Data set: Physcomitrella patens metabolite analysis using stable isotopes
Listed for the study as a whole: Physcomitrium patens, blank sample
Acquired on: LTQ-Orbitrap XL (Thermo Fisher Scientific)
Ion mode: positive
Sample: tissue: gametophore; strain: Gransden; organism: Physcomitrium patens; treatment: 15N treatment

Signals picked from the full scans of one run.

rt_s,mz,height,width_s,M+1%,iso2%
393,127.039,3.6e5,15,8,-
393,847.293,2.2e5,12,-,-
393,307.102,1.5e5,12,-,-
393,275.079,1.4e5,8,-,-
393,272.088,1.4e5,8,-,-
394,523.187,7.2e5,12,18,-
394,196.061,5.9e5,10,-,-
394,256.096,5.7e5,10,10,-
394,221.061,5.1e5,8,-,-
394,357.099,4.6e5,8,-,-
394,196.067,4.4e5,8,-,-
394,354.108,3.4e5,10,-,-
394,361.134,3.2e5,10,19,-
394,257.094,2.7e5,8,-,-
394,474.167,2.5e5,13,23,-
394,196.059,1.8e5,15,-,-
394,311.127,1.8e5,8,-,-
396,356.149,6.1e5,7,13,20
396,391.130,4.2e5,8,11,-
396,388.153,2.7e5,12,-,-
396,197.063,2.3e5,10,-,-
396,300.124,2.3e5,12,-,-
396,391.083,1.9e5,7,-,-
396,492.188,1.7e5,10,-,-
396,343.076,1.4e5,8,-,-
398,781.234,1.1e6,7,-,-
398,376.127,6.3e5,15,13,-
398,819.190,5.5e5,7,-,-
398,255.101,4.8e5,7,-,-
398,631.235,3.1e5,7,-,-
398,358.130,2.8e5,8,-,-
398,416.117,2.8e5,10,-,-
398,344.114,2.7e5,17,14,-
398,771.193,2.6e5,10,26,-
398,966.249,2.6e5,7,41,-
398,358.117,2.5e5,14,-,-
398,316.119,1.9e5,17,-,-
398,376.086,1.8e5,8,-,-
398,539.184,1.6e5,16,-,-
399,733.237,5.8e5,8,20,-
399,400.175,5.3e5,7,-,-
399,235.023,4.8e5,12,-,-
399,898.320,4.3e5,16,39,9
399,897.323,3.9e5,16,-,-
399,1075.354,3.7e5,8,51,-
399,928.293,3.3e5,7,-,-
399,310.122,3.3e5,10,-,-
399,391.102,2.9e5,8,-,-
399,391.138,2.9e5,8,-,-
399,436.178,2.6e5,8,-,-
399,205.118,2.5e5,14,-,-
399,460.168,2.1e5,14,21,-
399,196.057,2.0e5,12,-,-
399,196.071,1.9e5,10,-,-
399,189.102,1.6e5,10,-,-
399,1093.377,1.5e5,7,-,-
399,401.172,1.5e5,7,-,-
399,597.226,1.4e5,7,-,-
401,418.133,9.5e5,7,11,-
401,556.204,9.0e5,16,19,4
401,214.087,8.3e5,16,9,-
401,555.207,6.5e5,16,-,-
401,213.090,5.9e5,16,7,12
401,918.252,3.9e5,14,37,9
401,595.197,2.6e5,5,-,-
401,460.138,2.6e5,9,-,-
401,590.191,1.9e5,5,-,-
401,388.140,1.8e5,7,-,-
401,375.110,1.8e5,15,-,-
401,237.110,1.7e5,9,-,-
401,372.118,1.6e5,13,-,-
401,196.068,1.6e5,15,-,-
401,718.223,1.5e5,12,30,-
403,135.078,7.6e5,9,-,-
403,538.180,7.3e5,16,-,-
403,395.134,5.0e5,9,18,-
403,187.073,4.1e5,9,-,-
403,265.082,3.6e5,9,-,-
403,223.076,3.1e5,10,-,-
403,399.143,2.4e5,7,-,-
403,607.198,1.9e5,7,-,-
403,520.170,1.8e5,12,-,-
403,565.193,1.5e5,9,-,-
405,204.087,3.9e5,9,-,-
405,667.229,2.9e5,12,29,-
405,355.150,2.7e5,9,-,-
405,206.115,2.3e5,9,-,-
405,589.224,2.2e5,7,-,-
405,547.200,2.0e5,7,-,-
405,319.114,2.0e5,7,-,-
405,700.233,1.4e5,12,25,-
406,269.153,1.1e6,9,-,-
406,505.177,6.3e5,11,20,-
406,523.166,5.0e5,12,-,-
406,829.282,3.4e5,11,33,-
406,543.132,2.8e5,9,-,-
406,523.200,2.7e5,11,-,-
406,522.203,1.8e5,11,-,-
406,783.217,1.7e5,9,29,-
406,865.316,1.6e5,7,34,-
406,885.249,1.4e5,9,41,-
408,325.134,6.0e5,9,16,-
408,703.263,5.1e5,11,25,-
408,702.267,4.9e5,11,-,-
408,487.166,4.1e5,12,19,-
408,649.219,3.5e5,9,24,-
408,179.104,3.1e5,9,-,-
408,1045.381,2.9e5,12,39,-
408,297.090,2.9e5,9,-,-
408,1044.383,2.1e5,9,-,-
408,263.016,1.8e5,12,-,-
408,324.137,1.6e5,7,-,-
410,639.247,7.6e5,7,-,-
410,581.151,7.2e5,5,-,-
410,492.188,6.8e5,7,-,-
410,234.106,5.9e5,7,-,-
410,234.608,3.9e5,7,-,-
410,467.205,3.6e5,7,-,-
410,265.095,2.4e5,7,-,-
410,395.171,1.8e5,5,-,-
410,991.335,1.4e5,10,-,-
412,275.079,8.7e5,7,-,-
412,206.102,7.8e5,5,-,-
412,425.152,7.5e5,7,-,-
412,272.088,6.8e5,7,-,-
412,231.093,5.3e5,5,-,-
412,220.097,4.7e5,5,-,-
412,261.100,4.2e5,8,-,-
412,427.147,4.1e5,7,-,-
412,296.134,3.8e5,7,-,-
412,273.085,3.6e5,7,-,-
412,274.082,3.5e5,8,-,-
412,177.102,3.4e5,10,16,-
412,238.038,2.0e5,8,-,-
413,235.120,1.1e6,6,-,-
413,386.067,1.0e6,6,14,-
413,409.150,9.6e5,8,13,-
413,167.093,9.3e5,6,-,-
413,251.102,7.9e5,6,-,-
413,221.092,7.4e5,6,-,-
413,233.091,6.8e5,8,-,-
413,345.131,6.6e5,10,15,-
413,225.092,6.5e5,6,-,-
413,151.094,6.4e5,5,-,-
413,225.056,5.9e5,6,-,-
413,247.084,5.4e5,6,-,-
413,205.097,5.2e5,6,-,-
413,569.156,5.1e5,6,25,-
413,369.111,4.5e5,8,-,-
413,144.086,4.3e5,6,-,-
413,175.073,3.6e5,6,-,-
413,295.118,3.6e5,5,-,-
413,301.180,3.5e5,6,-,-
413,311.147,3.4e5,12,-,-
413,182.121,3.4e5,8,-,-
413,278.100,3.4e5,6,-,-
413,141.047,3.3e5,6,-,-
413,265.118,3.1e5,6,-,-
413,677.178,3.1e5,6,-,-
413,163.086,3.1e5,8,-,-
413,344.134,3.0e5,6,-,-
413,566.165,3.0e5,5,-,-
413,287.165,2.9e5,6,-,-
413,387.145,2.9e5,8,-,-
413,118.123,2.9e5,8,-,-
413,219.099,2.6e5,8,-,-
413,617.182,2.4e5,5,-,-
413,408.153,2.2e5,8,-,-
413,182.130,2.2e5,5,-,-
413,272.126,2.2e5,5,-,-
413,363.131,2.2e5,6,-,-
413,353.056,2.2e5,8,-,-
413,309.576,2.2e5,20,-,-
413,149.083,2.1e5,8,-,-
413,293.126,2.0e5,8,-,-
413,670.099,2.0e5,8,49,-
413,180.136,2.0e5,6,-,-
413,323.136,2.0e5,8,-,-
413,130.086,1.9e5,6,-,-
413,621.213,1.9e5,10,-,-
413,195.045,1.8e5,5,-,-
413,149.100,1.8e5,8,-,-
413,163.073,1.8e5,8,-,-
413,249.110,1.7e5,8,-,-
413,244.093,1.7e5,5,-,-
413,250.105,1.6e5,6,-,-
413,188.628,1.5e5,13,-,-
413,119.070,1.4e5,11,-,-
413,141.018,1.4e5,13,-,-
413,189.102,1.4e5,10,-,-
413,271.077,1.4e5,8,-,-
415,415.194,7.2e5,7,18,-
415,357.116,6.3e5,31,-,-
415,431.189,6.3e5,8,23,-
415,400.181,5.1e5,7,-,-
415,205.133,5.0e5,8,-,-
415,235.180,4.9e5,13,-,-
415,131.047,4.8e5,29,-,-
415,207.005,4.7e5,13,-,-
415,191.117,4.6e5,8,-,-
